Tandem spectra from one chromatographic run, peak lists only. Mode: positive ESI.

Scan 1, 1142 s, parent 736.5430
185.0955(736)
202.0777(232)
208.8163(699)
305.0896(999)
604.3940(885)

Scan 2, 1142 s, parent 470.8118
143.0224(904)
147.0986(999)
155.0837(883)
202.0777(281)

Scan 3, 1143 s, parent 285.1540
80.9474(335)
90.9766(84)
116.9656(136)
159.0129(621)
175.0652(64)
201.0599(818)
241.0908(120)
243.1070(999)
285.1547(144)

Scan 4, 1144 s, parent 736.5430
92.9668(391)
144.0349(728)
147.1064(940)
202.0777(205)
330.1919(848)
429.8566(872)
514.0069(999)
676.1139(857)

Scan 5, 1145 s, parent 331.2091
60.0121(51)
87.9894(55)
98.9838(104)
147.1119(61)
202.0777(16)
274.7054(54)
331.2100(999)

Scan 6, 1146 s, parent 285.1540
80.9474(298)
90.9766(123)
116.9658(198)
135.0882(75)
158.9648(84)
159.0131(605)
184.8603(65)
201.0601(727)
241.0925(185)
243.1073(999)
285.1548(152)

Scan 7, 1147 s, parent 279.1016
149.0231(323)
167.0856(757)
195.0805(737)
202.0777(41)
223.0753(999)

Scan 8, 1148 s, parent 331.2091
74.0655(62)
98.9839(120)
147.0969(69)
202.0777(19)
331.2098(999)

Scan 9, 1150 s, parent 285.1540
80.9474(404)
90.9766(110)
116.9660(168)
147.1002(88)
147.1131(62)
158.9637(80)
159.0129(604)
201.0600(813)
211.7655(64)
241.0919(164)
243.1073(999)
285.1547(138)

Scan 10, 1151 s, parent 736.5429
98.8939(372)
120.9786(640)
147.0996(997)
147.1127(999)
179.0857(645)
202.0777(246)
300.1255(729)
612.8768(889)

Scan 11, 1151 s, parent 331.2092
74.0963(91)
98.9840(109)
114.9546(52)
138.0439(54)
202.0777(15)
331.2094(999)

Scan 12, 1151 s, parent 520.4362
74.0961(999)
74.5794(67)
111.1699(75)
173.4293(159)
173.4473(226)
202.0777(23)
430.8553(79)

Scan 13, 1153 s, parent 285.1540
60.9444(57)
80.9474(361)
90.9761(100)
101.9092(64)
116.9657(160)
159.0128(645)
201.0598(837)
202.0777(20)
241.0917(132)
243.1071(999)
285.1528(206)

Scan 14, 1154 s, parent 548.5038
147.0948(114)
147.1072(87)
167.0702(205)
202.0777(24)
419.3539(999)
432.6932(88)
475.4165(850)

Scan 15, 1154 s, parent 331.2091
68.9279(54)
72.4340(53)
94.4510(47)
119.2233(49)
164.4698(57)
173.4305(166)
173.4493(104)
202.0777(16)
331.2099(999)

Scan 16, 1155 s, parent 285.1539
80.9475(504)
116.9660(229)
147.0959(95)
147.1071(126)
158.9641(104)
159.0129(880)
201.0599(991)
202.0777(23)
241.0914(188)
243.1069(999)
285.1539(284)

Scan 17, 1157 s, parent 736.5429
88.3699(208)
93.8987(239)
117.2860(261)
119.6508(286)
123.6882(307)
139.2033(313)
173.4299(448)
173.4451(999)
202.0777(126)
326.3282(436)

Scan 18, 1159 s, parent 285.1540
61.9112(61)
67.9251(64)
80.9474(367)
90.9764(80)
116.9661(181)
119.0292(54)
147.0957(76)
153.9324(59)
159.0130(674)
201.0602(798)
202.0777(21)
241.0907(88)
243.1071(999)
285.1536(211)

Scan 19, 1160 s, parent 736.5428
90.8586(478)
141.0884(660)
178.9532(909)
202.0777(252)
298.9303(852)
451.9332(999)
468.8513(927)

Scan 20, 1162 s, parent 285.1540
71.8871(49)
80.9476(278)
116.9660(999)
142.9813(75)
147.1146(73)
156.9976(206)
159.0132(241)
185.0289(61)
197.0287(132)
199.0445(382)
241.0911(163)

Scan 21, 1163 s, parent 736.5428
111.0075(605)
111.9769(553)
142.9405(731)
147.1047(909)
177.1052(732)
202.0777(271)
209.9869(808)
350.8167(999)

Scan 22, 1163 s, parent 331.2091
98.9841(95)
147.1128(67)
202.0777(15)
204.7777(65)
231.0987(51)
262.2773(51)
305.8220(55)
331.2094(999)

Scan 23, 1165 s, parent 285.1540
66.9369(73)
67.9474(69)
80.9476(336)
82.9447(76)
116.9658(124)
146.1907(71)
158.9640(81)
159.0132(616)
182.1892(69)
201.0600(781)
241.0908(139)
243.1073(999)
282.7779(72)
285.1555(205)

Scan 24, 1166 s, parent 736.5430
90.8623(429)
135.8733(704)
147.1061(825)
202.0777(249)
213.0632(803)
251.9685(835)
269.1194(999)
285.7632(825)
288.3238(975)

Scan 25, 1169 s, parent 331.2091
74.0960(59)
98.9839(92)
147.0968(44)
147.1094(70)
202.0777(14)
331.2099(999)

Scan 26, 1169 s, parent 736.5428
87.9043(547)
122.8560(779)
133.8353(746)
141.1099(826)
147.0967(980)
147.1097(999)
164.9832(981)
202.0777(319)
316.2397(994)
343.9782(903)

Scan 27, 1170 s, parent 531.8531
86.1109(418)
111.0284(365)
135.0730(444)
202.0777(124)
490.8107(999)

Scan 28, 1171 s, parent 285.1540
71.0009(66)
80.9475(425)
90.9767(121)
116.9662(147)
147.1037(99)
159.0131(717)
182.8920(71)
201.0604(906)
202.0777(22)
241.0926(135)
243.1075(999)
285.1561(141)

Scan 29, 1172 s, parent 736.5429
93.9600(430)
186.8413(894)
202.0777(270)
213.1607(879)
467.3185(937)
536.9341(999)

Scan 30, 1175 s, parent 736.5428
87.9521(374)
95.0104(455)
133.8804(611)
202.0777(235)
209.9809(765)
228.1482(751)
308.9974(832)
490.9048(999)
533.7935(880)

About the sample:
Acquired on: Orbitrap ID-X
Run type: pooled QC
Method: reverse phase, positive mode, MS/MS without DDA, Orbitrap ID-X
Data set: Komagataella phaffii lipids RP IDX
